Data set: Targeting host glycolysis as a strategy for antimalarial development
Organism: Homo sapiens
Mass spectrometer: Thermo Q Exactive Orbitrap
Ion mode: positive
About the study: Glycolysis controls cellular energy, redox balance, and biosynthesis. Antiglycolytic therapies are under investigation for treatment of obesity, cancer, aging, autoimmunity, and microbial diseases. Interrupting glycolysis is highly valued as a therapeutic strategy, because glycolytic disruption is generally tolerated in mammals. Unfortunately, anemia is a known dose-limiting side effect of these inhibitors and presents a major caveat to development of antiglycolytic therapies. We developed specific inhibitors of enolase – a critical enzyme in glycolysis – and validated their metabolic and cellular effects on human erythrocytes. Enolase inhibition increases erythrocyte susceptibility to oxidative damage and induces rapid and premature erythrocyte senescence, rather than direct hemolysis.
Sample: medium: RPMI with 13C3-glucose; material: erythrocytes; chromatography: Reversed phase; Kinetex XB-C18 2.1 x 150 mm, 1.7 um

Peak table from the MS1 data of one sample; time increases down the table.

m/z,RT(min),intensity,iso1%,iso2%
189.066,0.63,5.4e4,-,-
162.949,0.64,8.1e4,-,-
203.931,0.64,7.0e4,-,-
108.045,0.64,6.4e4,-,-
392.287,0.64,6.4e4,-,-
159.962,0.65,8.1e4,-,-
181.988,0.65,6.0e4,-,-
101.509,0.65,5.2e4,-,-
185.129,0.65,5.1e4,-,-
122.020,0.66,9.5e4,-,-
131.123,0.66,7.9e4,-,-
108.081,0.67,6.0e4,-,-
169.061,0.67,4.8e4,-,-
149.045,0.68,6.5e4,-,-
136.953,0.70,9.9e4,-,-
183.081,0.70,7.3e4,-,-
303.058,0.72,2.4e5,-,-
236.939,0.72,9.7e4,-,-
150.014,0.72,9.1e4,-,-
117.935,0.72,9.0e4,-,-
280.868,0.72,7.8e4,-,-
215.912,0.72,7.5e4,-,-
144.081,0.72,7.5e4,-,-
213.941,0.72,7.3e4,-,-
239.089,0.72,6.4e4,-,-
98.014,0.73,7.1e4,-,-
203.931,0.73,6.3e4,-,-
112.967,0.74,9.1e4,-,-
131.114,0.74,7.0e4,-,-
167.056,0.74,5.6e4,-,-
210.933,0.75,1.2e5,-,-
100.080,0.75,5.9e4,-,-
82.538,0.75,5.8e4,-,-
149.956,0.75,5.5e4,-,-
129.979,0.75,5.3e4,-,-
100.113,0.76,5.8e4,-,-
155.974,0.79,9.8e4,-,-
128.971,0.79,7.3e4,-,-
108.518,0.79,7.1e4,-,-
168.066,0.79,6.5e4,-,-
142.098,0.79,5.4e4,-,-
181.097,0.79,5.3e4,-,-
101.035,0.79,4.7e4,-,-
122.547,0.81,2.0e5,-,-
158.003,0.81,8.9e4,-,-
183.174,0.81,6.1e4,-,-
223.169,0.81,5.6e4,-,-
189.066,0.81,5.6e4,-,-
148.116,0.81,5.4e4,-,-
217.957,0.82,2.1e5,-,-
98.962,0.82,9.9e4,-,-
182.093,0.82,6.0e4,-,-
211.940,0.82,5.8e4,-,-
103.051,0.82,5.7e4,-,-
134.060,0.82,5.2e4,-,-
117.070,0.83,6.2e4,-,-
104.108,0.83,6.1e4,-,-
175.942,0.83,5.7e4,-,-
101.509,0.83,5.3e4,-,-
120.045,0.83,5.3e4,-,-
140.045,0.84,5.9e4,-,-
150.055,0.88,5.4e4,-,-
219.195,0.88,4.9e4,-,-
111.040,0.90,1.3e5,-,-
307.083,0.90,7.6e4,-,-
158.118,0.90,5.9e4,-,-
75.058,0.91,6.3e4,-,-
185.128,0.91,5.7e4,-,-
162.998,0.91,5.1e4,-,-
141.055,0.92,5.3e4,-,-
201.008,0.93,1.5e5,-,-
181.951,0.93,8.3e4,-,-
89.941,0.93,8.2e4,-,-
157.061,0.93,5.9e4,-,-
180.066,0.93,5.8e4,-,-
85.041,0.93,5.1e4,-,-
349.054,0.94,1.0e5,-,-
183.081,0.94,6.6e4,-,-
280.868,0.94,6.5e4,-,-
74.063,0.95,7.5e4,-,-
72.938,0.96,8.6e4,-,-
139.963,0.96,7.7e4,-,-
149.045,0.96,6.5e4,-,-
167.056,0.96,6.4e4,-,-
140.962,0.97,1.1e5,-,-
136.105,0.97,1.0e5,-,-
158.972,0.97,7.2e4,-,-
198.209,0.98,1.8e5,-,-
79.520,0.98,9.0e4,-,-
145.955,1.00,9.7e4,-,-
122.060,1.01,2.3e5,-,-
116.002,1.01,1.0e5,-,-
101.532,1.02,2.6e5,-,-
145.009,1.02,2.5e5,-,-
285.155,1.02,2.5e5,-,-
102.116,1.02,2.5e5,-,-
183.062,1.02,2.3e5,-,-
143.078,1.02,2.2e5,-,-
120.981,1.02,2.2e5,-,-
168.026,1.02,2.2e5,-,-
